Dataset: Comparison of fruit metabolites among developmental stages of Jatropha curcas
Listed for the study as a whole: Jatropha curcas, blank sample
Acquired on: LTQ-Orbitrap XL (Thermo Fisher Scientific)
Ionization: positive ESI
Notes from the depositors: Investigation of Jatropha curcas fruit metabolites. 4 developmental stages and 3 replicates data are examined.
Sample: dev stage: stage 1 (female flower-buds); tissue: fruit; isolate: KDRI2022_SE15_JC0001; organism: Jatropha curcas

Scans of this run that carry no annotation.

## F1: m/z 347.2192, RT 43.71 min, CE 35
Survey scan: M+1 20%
mz,intensity
329.1139,27
328.1334,27
317.1990,13
315.2220,8
310.2786,4
305.2231,5
279.2734,19
278.1312,100
276.1393,4
263.1801,20
247.1668,6
235.1530,8
233.1992,7
195.1277,7
191.1125,4
149.1485,7
135.0705,4
113.0221,5

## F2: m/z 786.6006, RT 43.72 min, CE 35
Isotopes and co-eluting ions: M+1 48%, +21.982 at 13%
mz,intensity
769.5204,35
768.6027,68
767.1661,49
766.0290,92
748.2371,41
725.3680,46
723.4185,31
685.4243,26
674.9390,46
673.5222,45
524.4310,48
507.4115,74
506.3598,49
503.3044,23
502.3134,100
486.3152,25
485.2392,31
463.7404,23

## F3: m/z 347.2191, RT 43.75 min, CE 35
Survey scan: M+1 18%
mz,intensity
330.2471,8
329.2143,49
328.3087,40
318.2344,16
317.3008,51
316.3880,6
315.2382,14
311.2485,13
310.3159,18
279.2498,14
278.1359,100
263.0482,33
249.2691,10
247.2105,10
232.9568,11
219.1040,8
191.2061,7
149.1787,7

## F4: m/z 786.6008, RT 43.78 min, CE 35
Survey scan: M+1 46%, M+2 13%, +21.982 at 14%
mz,intensity
771.2977,25
769.5123,19
768.5917,70
767.4016,39
741.8243,21
725.5549,21
709.6776,21
674.3544,33
672.6893,46
603.3778,42
559.2371,33
553.2795,19
524.4493,100
506.4747,44
503.1996,27
502.3470,74
485.6534,28
448.2639,26

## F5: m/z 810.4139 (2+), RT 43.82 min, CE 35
mz,intensity
1222.5081,7
1221.4900,8
1166.5078,5
1165.4713,17
1164.4967,19
1066.4276,6
1065.5142,8
802.5256,26
801.8441,34
793.1800,4
789.0280,4
788.2476,16
737.4780,27
736.6414,100
722.7016,16
681.0601,12
680.1576,59
666.1711,17

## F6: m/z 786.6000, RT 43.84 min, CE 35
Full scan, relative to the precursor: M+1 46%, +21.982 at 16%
mz,intensity
769.5599,22
767.7684,60
766.8026,23
752.5217,15
750.0153,21
733.4286,15
727.5067,19
694.2358,27
688.3342,17
672.4799,55
643.7628,15
603.5645,16
598.9919,21
554.7549,18
548.3906,23
525.3548,19
524.2662,33
502.4105,100

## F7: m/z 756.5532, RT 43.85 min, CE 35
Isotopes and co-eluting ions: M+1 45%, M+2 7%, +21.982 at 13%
mz,intensity
738.4069,72
737.2858,100
711.5277,25
703.6000,15
697.4086,25
696.6933,38
685.8438,14
676.3006,15
644.7380,16
643.5259,33
602.2826,27
502.2798,16
500.3386,43
496.3768,65
478.3336,39
462.4062,22
432.4410,14
396.3094,22

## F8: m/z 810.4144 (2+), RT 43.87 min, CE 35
mz,intensity
1222.4709,5
1221.5127,7
1165.4757,10
1164.3958,21
1066.4045,5
1065.3857,8
801.9589,11
801.2800,4
793.6268,7
788.5599,9
787.8774,10
737.5923,16
736.5921,100
728.0164,4
722.5457,10
681.0613,12
680.0410,54
666.1063,14

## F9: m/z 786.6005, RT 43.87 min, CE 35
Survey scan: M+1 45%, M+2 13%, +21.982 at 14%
mz,intensity
770.3460,22
768.3109,39
767.3888,84
744.4285,20
727.2005,22
725.3842,19
673.6211,30
672.3264,52
584.4633,22
564.0216,26
554.3605,51
548.3411,59
539.2659,19
525.3165,22
524.2887,100
506.4074,59
503.5333,23
502.3751,92

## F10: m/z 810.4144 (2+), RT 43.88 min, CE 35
mz,intensity
1222.4873,11
1221.4885,7
1166.5386,7
1165.4205,20
1164.4006,15
1066.5040,8
1065.4636,7
802.5920,46
801.8235,23
788.5634,13
787.9288,5
737.4805,28
736.6819,100
723.4944,5
722.7255,15
680.5288,49
679.7830,20
666.1714,16

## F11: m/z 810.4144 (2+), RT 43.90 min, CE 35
mz,intensity
1222.5247,5
1221.4968,8
1165.5988,12
1164.4845,20
1066.4922,5
1065.4310,7
994.4350,5
801.7385,13
793.2377,5
788.6237,9
787.8208,10
750.3657,4
737.5536,16
736.5872,100
722.6282,12
680.5644,30
679.8932,30
666.1188,14

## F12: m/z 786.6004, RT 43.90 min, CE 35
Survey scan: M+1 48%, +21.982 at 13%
mz,intensity
769.3406,24
768.4785,31
767.4475,59
766.6879,51
729.3953,22
727.2560,23
725.3601,46
687.7127,18
673.6764,26
672.5558,26
646.1487,22
643.5676,21
553.4627,28
525.2852,32
524.1780,40
506.2373,35
503.6072,20
502.4408,100

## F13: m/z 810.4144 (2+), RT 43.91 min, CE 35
mz,intensity
1222.4836,7
1221.4764,7
1166.5132,5
1165.4890,14
1164.4822,16
1066.4797,6
1065.4153,9
802.4667,37
801.8388,32
793.6136,6
788.2697,16
737.4800,22
736.6637,100
723.4216,5
722.7097,13
681.0480,10
680.1177,56
666.0845,13

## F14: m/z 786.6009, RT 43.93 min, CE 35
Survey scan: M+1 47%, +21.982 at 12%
mz,intensity
769.5507,28
768.8083,19
767.2807,36
766.1776,42
740.6577,36
737.5871,24
724.7196,23
673.5264,22
672.5000,36
613.2503,17
554.7441,24
529.1443,18
525.0513,17
524.2855,46
506.2871,22
502.4109,100
485.1544,20
463.1738,22

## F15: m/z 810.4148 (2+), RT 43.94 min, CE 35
mz,intensity
1222.6509,10
1221.5195,11
1165.4990,23
1164.4594,21
1066.4897,8
1065.4338,10
802.5275,36
801.8585,45
794.2289,6
788.5726,15
787.9208,10
737.0893,100
736.2936,56
723.0499,15
722.3168,7
680.8840,12
680.1387,72
666.1317,18

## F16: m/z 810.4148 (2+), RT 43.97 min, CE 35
mz,intensity
1222.4590,9
1166.5793,5
1165.5068,21
1164.4675,12
1066.4359,8
1065.4685,6
802.4691,48
801.8603,8
793.7505,5
788.6123,15
737.5640,25
736.7869,100
728.2643,6
723.6172,6
722.7824,13
680.6107,52
679.9303,18
666.5523,14

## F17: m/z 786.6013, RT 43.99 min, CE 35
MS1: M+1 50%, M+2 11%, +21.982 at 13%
mz,intensity
770.3055,24
767.5361,62
766.5179,47
743.4089,24
740.6631,29
672.5085,100
626.2049,33
619.2244,25
603.4549,44
524.3159,47
521.1620,33
507.3713,39
506.3748,31
502.3801,83
486.4971,38
434.4718,25
375.4311,25
318.9966,25

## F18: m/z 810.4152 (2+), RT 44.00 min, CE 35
mz,intensity
1222.5111,8
1221.4937,6
1166.5220,7
1165.4965,21
1164.5475,17
1066.4246,8
1065.4233,9
802.9958,6
802.1235,68
793.3614,5
789.0118,7
788.2361,17
737.4632,27
736.7004,100
722.7131,18
680.5229,41
679.8290,26
666.1606,14

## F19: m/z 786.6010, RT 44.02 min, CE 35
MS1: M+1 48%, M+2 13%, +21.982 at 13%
mz,intensity
769.4450,45
768.3080,49
767.2557,65
766.6042,26
765.9935,49
743.2549,31
725.4385,31
707.8992,38
674.6485,29
673.2828,31
672.4902,58
603.2911,31
524.3482,99
506.5191,85
503.4229,42
502.5936,100
485.3541,47
461.3604,29

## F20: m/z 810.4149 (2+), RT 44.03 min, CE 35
mz,intensity
1222.4741,6
1221.5369,7
1165.4849,14
1164.4551,19
1066.4319,5
1065.3899,7
802.4973,26
801.8658,35
793.6619,6
788.2138,13
737.5251,18
736.6653,100
723.0651,9
722.4116,7
680.5372,43
679.8176,24
666.7068,8
665.9123,9

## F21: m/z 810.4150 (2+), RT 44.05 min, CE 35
mz,intensity
1222.5051,6
1221.5012,7
1165.5059,11
1164.4561,19
1066.4550,6
1065.4456,8
994.3383,5
801.8383,13
793.6610,8
788.6396,8
788.0096,12
737.4871,19
736.5452,100
727.8386,5
722.6701,12
681.0327,11
680.0423,50
666.0491,13

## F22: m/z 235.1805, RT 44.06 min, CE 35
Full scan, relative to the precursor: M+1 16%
mz,intensity
166.0625,63
151.1079,7
87.0610,57
86.0633,100

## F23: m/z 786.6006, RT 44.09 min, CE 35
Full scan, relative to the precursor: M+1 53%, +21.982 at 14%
mz,intensity
769.0674,40
768.4487,36
767.5464,40
766.1875,27
728.7490,29
725.2969,45
673.3893,44
672.5812,100
603.5897,23
562.5368,26
524.6517,52
524.0428,46
507.3722,32
506.3476,86
503.4766,30
502.4277,91
486.1481,20
448.3929,22

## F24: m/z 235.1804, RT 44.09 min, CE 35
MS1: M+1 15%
mz,intensity
166.1111,57
151.0281,7
87.0458,52
86.0597,100

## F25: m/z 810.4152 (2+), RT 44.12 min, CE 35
mz,intensity
1222.5247,10
1221.4816,13
1166.5383,7
1165.4802,27
1164.4426,29
1066.4690,8
1065.4822,13
802.0367,100
788.5081,20
787.8224,11
737.0292,99
736.4152,88
723.0952,15
722.3682,10
681.0037,13
680.1351,93
666.5603,17
665.8409,11

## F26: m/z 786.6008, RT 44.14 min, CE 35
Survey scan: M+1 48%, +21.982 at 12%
mz,intensity
775.7896,32
769.4213,28
768.2228,43
767.5407,30
766.1767,43
743.7111,35
700.1712,22
678.2199,21
673.4377,35
672.4489,55
645.5513,41
643.5491,21
524.3608,90
520.3012,28
507.4208,27
506.6019,58
503.4090,37
502.4585,100

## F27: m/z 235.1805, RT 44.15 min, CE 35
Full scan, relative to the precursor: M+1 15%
mz,intensity
221.1774,2
166.0738,61
151.0848,8
87.0261,52
86.0621,100

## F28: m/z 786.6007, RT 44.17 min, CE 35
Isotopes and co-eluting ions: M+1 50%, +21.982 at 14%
mz,intensity
767.2453,24
766.3906,30
751.4675,26
732.9421,39
727.1435,23
725.1904,40
705.7186,37
694.0845,22
687.4620,34
673.4053,30
672.3807,73
524.5530,100
523.5953,39
520.5903,27
506.5023,40
502.2809,57
485.2237,35
302.9409,31

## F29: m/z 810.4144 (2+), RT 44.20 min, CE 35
mz,intensity
1222.5234,5
1221.5146,7
1165.4425,11
1164.4875,18
1066.3768,4
1065.3450,7
994.3389,4
801.8028,13
793.1324,5
788.5010,9
787.8190,7
737.5714,18
736.6006,100
722.6890,14
680.5165,30
679.7876,28
666.5491,8
665.8262,5

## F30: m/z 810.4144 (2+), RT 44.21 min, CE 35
mz,intensity
1222.5465,6
1221.4642,5
1166.6545,4
1165.5737,15
1164.4971,15
1066.4570,6
1065.4924,6
802.5165,27
801.8414,30
794.1387,4
788.3727,14
736.8560,100
736.1044,5
722.7428,14
680.9993,12
680.1292,50
666.5700,10
665.8893,6

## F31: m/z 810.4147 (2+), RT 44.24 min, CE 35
mz,intensity
1222.5083,10
1221.4913,7
1165.4846,19
1164.4780,19
1066.4065,9
1065.4402,9
803.0974,6
802.1321,60
793.5196,6
788.9398,7
788.1432,14
737.4805,27
736.6995,100
736.0953,6
723.0164,13
680.5102,45
679.8417,24
666.1581,16

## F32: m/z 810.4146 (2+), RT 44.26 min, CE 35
mz,intensity
1222.5635,9
1221.4675,12
1165.5125,20
1164.4167,29
1066.5275,8
1065.4333,13
994.4053,9
802.0219,18
793.5219,11
788.5755,15
787.8672,16
737.0370,89
736.3688,100
722.9953,11
722.3783,13
681.0022,17
680.0444,81
666.1021,22

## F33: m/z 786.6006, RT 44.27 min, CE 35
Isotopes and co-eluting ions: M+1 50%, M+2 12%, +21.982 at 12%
mz,intensity
769.3729,29
768.2947,71
767.2792,82
765.8591,30
761.6992,18
751.9747,27
749.3859,27
672.5419,45
643.5506,21
619.6895,19
549.1589,35
532.6078,19
525.2736,29
524.4268,100
503.4744,33
502.2618,24
484.0605,23
425.6899,17

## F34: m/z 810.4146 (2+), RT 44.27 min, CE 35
mz,intensity
1222.5443,7
1221.4438,6
1165.5435,18
1164.4790,17
1066.4873,7
1065.4663,7
802.5099,31
801.8239,36
793.6017,6
788.6006,15
787.7989,6
737.5141,19
736.6822,100
722.7314,13
681.1072,11
680.1559,55
666.5531,13
665.8309,6

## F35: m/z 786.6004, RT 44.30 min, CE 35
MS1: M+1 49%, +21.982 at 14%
mz,intensity
769.5817,16
767.7288,71
766.6329,42
750.3228,17
749.6960,49
725.3651,22
674.6458,21
673.4129,37
672.5383,35
638.3355,25
571.5986,32
567.5626,20
553.7698,31
524.5109,53
506.5532,23
503.4379,20
502.3036,100
485.9037,43

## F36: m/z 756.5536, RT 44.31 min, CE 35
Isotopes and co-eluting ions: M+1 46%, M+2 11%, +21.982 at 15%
mz,intensity
738.7629,50
737.5373,100
728.6367,15
711.6016,15
705.9912,13
697.3951,47
696.3975,14
666.5795,12
643.4181,27
573.5316,21
572.2821,14
566.3867,12
548.7198,20
544.1152,11
518.5712,19
500.4037,83
496.4131,60
478.4288,26

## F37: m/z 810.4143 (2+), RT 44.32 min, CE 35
mz,intensity
1222.5352,10
1221.4438,15
1166.5112,8
1165.4985,20
1164.4375,36
1065.4457,13
801.7480,22
793.6454,10
788.0755,25
737.9748,9
737.0389,98
736.3613,100
723.1504,20
722.4063,15
681.0214,19
680.0430,95
666.5998,13
665.8207,14

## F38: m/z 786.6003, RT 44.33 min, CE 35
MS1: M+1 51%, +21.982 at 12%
mz,intensity
775.9571,22
769.3486,40
767.5092,72
766.4675,59
757.9308,27
749.7989,31
739.5219,22
673.4273,60
672.4059,60
659.3659,21
649.5554,28
560.2305,24
525.4557,23
524.4022,100
506.2520,77
503.4185,38
502.4294,76
267.1668,27

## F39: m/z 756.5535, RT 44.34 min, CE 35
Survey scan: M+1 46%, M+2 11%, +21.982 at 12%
mz,intensity
738.0178,32
737.2879,100
712.4128,17
711.3959,17
697.3077,24
696.4208,16
644.4767,18
643.7073,14
643.0886,15
614.7842,10
601.5562,10
553.9708,9
500.3516,66
496.3016,49
478.3906,43
441.3143,11
409.2576,10
248.9596,10

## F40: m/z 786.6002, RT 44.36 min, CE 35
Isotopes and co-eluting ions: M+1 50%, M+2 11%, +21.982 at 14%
mz,intensity
768.5229,51
767.5637,25
766.5017,61
729.1507,29
725.1491,17
674.4756,17
673.5291,46
672.6182,51
644.0558,21
548.6295,36
524.4216,42
520.4384,26
519.5917,30
506.4495,51
502.2831,100
485.2411,25
448.2264,30
304.1788,25

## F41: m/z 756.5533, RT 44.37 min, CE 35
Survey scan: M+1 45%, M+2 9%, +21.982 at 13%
mz,intensity
738.4721,30
737.3867,100
720.4514,14
715.9634,13
697.4108,47
696.7122,47
694.6224,27
644.5834,25
643.4798,29
628.1984,13
506.3422,18
500.2610,84
496.3729,67
478.4904,79
467.3433,14
461.2128,13
459.3169,15
331.2357,14

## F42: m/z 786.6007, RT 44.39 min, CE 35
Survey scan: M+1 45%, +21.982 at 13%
mz,intensity
769.4715,31
768.6489,81
767.5260,100
766.6544,52
750.1733,36
749.0629,25
674.5314,30
673.4916,44
672.3925,77
643.4730,42
548.9559,26
524.9528,47
524.2825,99
506.4930,67
503.4377,37
502.3183,62
484.8809,24
463.3032,27

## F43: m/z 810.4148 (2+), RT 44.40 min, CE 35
mz,intensity
1222.4673,8
1221.4769,8
1166.4410,6
1165.4197,17
1164.4402,18
1066.4667,5
1065.4515,8
803.0327,5
802.0674,58
793.5551,5
788.1856,18
737.4766,21
736.6223,100
722.6485,15
680.5624,38
679.7704,27
666.4403,8
665.8202,7

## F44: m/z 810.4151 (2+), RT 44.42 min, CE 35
mz,intensity
1222.5964,8
1221.5714,13
1166.5193,7
1165.5160,17
1164.5178,32
1065.4446,13
801.7261,23
793.2165,8
788.6291,14
787.8165,17
737.1203,95
736.3391,100
727.9335,8
722.9523,14
722.3311,12
680.5449,46
679.8786,48
666.0576,22

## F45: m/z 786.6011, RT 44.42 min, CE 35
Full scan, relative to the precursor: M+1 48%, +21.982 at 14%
mz,intensity
768.0310,34
767.1746,69
743.3672,26
739.9212,33
686.2817,30
673.4061,29
672.4937,60
654.2986,27
608.4343,37
555.0320,28
553.5433,38
524.3250,41
506.4302,50
503.3572,36
502.2370,100
485.3853,26
484.3220,26
258.8434,25

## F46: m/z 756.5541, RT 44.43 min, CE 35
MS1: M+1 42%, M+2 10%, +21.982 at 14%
mz,intensity
738.7049,16
737.8097,47
737.0920,26
723.0179,11
714.1495,11
697.5209,9
696.7780,24
665.7850,11
663.4134,8
644.5703,38
643.4511,15
614.2207,9
572.2652,9
503.2494,8
500.3073,100
496.4017,43
478.3445,20
465.0941,8

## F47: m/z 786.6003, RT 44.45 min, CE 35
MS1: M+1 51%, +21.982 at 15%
mz,intensity
768.1368,37
767.3765,72
750.0937,69
727.9631,30
726.4526,24
725.2960,31
710.4219,24
673.4048,40
672.5341,78
558.8566,66
553.6696,100
524.5618,65
506.7276,43
506.0841,60
502.3135,80
501.3596,26
443.0944,25
303.1506,24

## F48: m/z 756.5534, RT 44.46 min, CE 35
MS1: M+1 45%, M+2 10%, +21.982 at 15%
mz,intensity
738.3929,78
737.3868,89
722.8743,36
710.5221,19
697.7552,24
696.7253,28
695.9340,15
665.4940,45
644.4207,29
643.2566,22
615.6330,24
500.3126,100
496.4740,45
495.8062,44
478.2609,25
465.4174,20
373.2638,15
249.2005,16

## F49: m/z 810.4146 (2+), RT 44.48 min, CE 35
mz,intensity
1222.5781,5
1221.4843,7
1166.4675,4
1165.5417,10
1164.4719,19
1066.4427,4
1065.4644,7
801.8582,16
793.1131,6
788.6205,6
787.9246,10
737.5848,15
736.6079,100
722.5620,8
680.5289,24
679.8570,28
666.5292,6
665.8027,6

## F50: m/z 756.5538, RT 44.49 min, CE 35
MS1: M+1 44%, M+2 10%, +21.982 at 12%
mz,intensity
739.5262,8
738.2154,46
737.2376,100
711.3433,16
697.3051,19
696.1345,16
665.3196,14
643.5121,18
573.7274,13
572.7642,6
518.6905,6
518.0523,27
500.4247,84
496.1530,44
478.3107,28
477.0761,6
447.2302,7
436.5208,7

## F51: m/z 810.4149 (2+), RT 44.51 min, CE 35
mz,intensity
1222.5347,6
1221.5074,6
1165.5157,12
1164.5015,17
1065.5349,9
994.4011,4
801.7404,11
793.1812,7
788.6414,11
787.7934,8
750.3104,4
737.5877,16
736.5985,100
727.7881,4
722.6546,12
681.0452,10
680.0775,45
666.0401,12

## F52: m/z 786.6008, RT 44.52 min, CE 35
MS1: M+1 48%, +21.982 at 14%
mz,intensity
768.3632,37
754.0026,37
740.5765,22
727.4361,18
725.3864,47
715.5170,28
695.3057,20
674.2176,34
672.7382,20
660.5883,28
625.4034,21
553.5864,53
524.3616,30
506.3436,56
503.2670,42
502.1862,100
444.0714,26
407.3716,20

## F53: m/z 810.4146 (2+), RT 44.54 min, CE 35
mz,intensity
1222.5314,10
1221.4320,12
1165.4678,20
1164.4182,28
1065.4631,16
994.3610,7
801.7496,22
793.1438,9
788.5359,14
787.7601,16
750.2257,9
737.1359,100
736.3665,91
727.6331,8
722.6390,23
681.1744,12
680.0903,84
666.1436,20

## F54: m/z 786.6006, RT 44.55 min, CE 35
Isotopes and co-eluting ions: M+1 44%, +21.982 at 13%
mz,intensity
769.6821,29
768.9142,94
767.5489,100
766.4037,32
699.6035,30
684.4809,28
681.5503,26
672.5728,26
601.6898,25
560.2638,33
554.0867,81
524.6078,47
523.8547,81
506.5262,63
505.8892,26
502.4185,53
336.9188,26
303.0787,26

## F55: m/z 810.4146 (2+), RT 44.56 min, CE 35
mz,intensity
1222.5278,9
1221.5801,9
1166.4368,8
1165.4442,22
1164.4138,20
1066.5237,8
1065.3370,10
802.4852,46
801.7715,35
788.5850,15
787.9196,6
737.0284,100
736.3365,43
723.5125,6
722.6902,14
680.4889,54
679.7907,24
666.1779,19

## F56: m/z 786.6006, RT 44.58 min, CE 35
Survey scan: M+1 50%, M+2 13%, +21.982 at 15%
mz,intensity
775.8804,18
769.1703,16
768.2213,67
767.0372,47
751.4526,27
749.9345,18
744.4085,18
673.0845,39
672.0259,49
667.8632,19
643.2778,28
558.5018,20
524.3190,89
507.3690,19
506.2801,33
503.4673,50
502.4185,100
461.2582,16

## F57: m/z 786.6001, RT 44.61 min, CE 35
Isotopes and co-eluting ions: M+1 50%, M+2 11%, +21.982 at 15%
mz,intensity
769.5158,23
768.5159,36
767.3913,50
759.2955,32
736.5582,21
725.3899,23
673.5688,19
672.6708,36
558.8971,22
548.5313,26
525.3088,17
524.2996,100
520.4337,18
506.3961,31
502.4837,59
461.3831,17
455.4932,26
443.4288,17

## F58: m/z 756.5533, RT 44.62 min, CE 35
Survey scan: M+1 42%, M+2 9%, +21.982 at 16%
mz,intensity
739.4459,40
738.2155,38
737.3826,29
697.4312,27
696.1793,38
678.8038,19
666.5436,27
643.8580,14
638.4615,17
584.5255,14
529.5707,18
509.5026,23
501.4227,36
500.4518,100
496.3378,84
478.4415,53
441.4557,20
316.7247,21

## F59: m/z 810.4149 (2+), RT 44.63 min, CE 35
mz,intensity
1222.5103,5
1221.5504,6
1165.4321,11
1164.4724,19
1066.4926,4
1065.4746,7
994.3845,4
801.8970,14
793.2931,6
788.0351,13
737.5658,19
736.5579,100
723.5742,4
722.6144,11
680.4980,28
679.8066,24
666.5460,6
665.8247,6

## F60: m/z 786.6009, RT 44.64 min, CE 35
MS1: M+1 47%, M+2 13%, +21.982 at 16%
mz,intensity
770.7403,12
768.7377,22
767.9107,23
766.7720,32
733.1574,16
731.4527,13
730.6668,15
727.6852,18
675.6544,17
674.6026,26
673.4734,14
575.2869,13
553.4595,14
524.4019,51
506.4312,62
502.3453,100
485.1309,22
447.4219,28
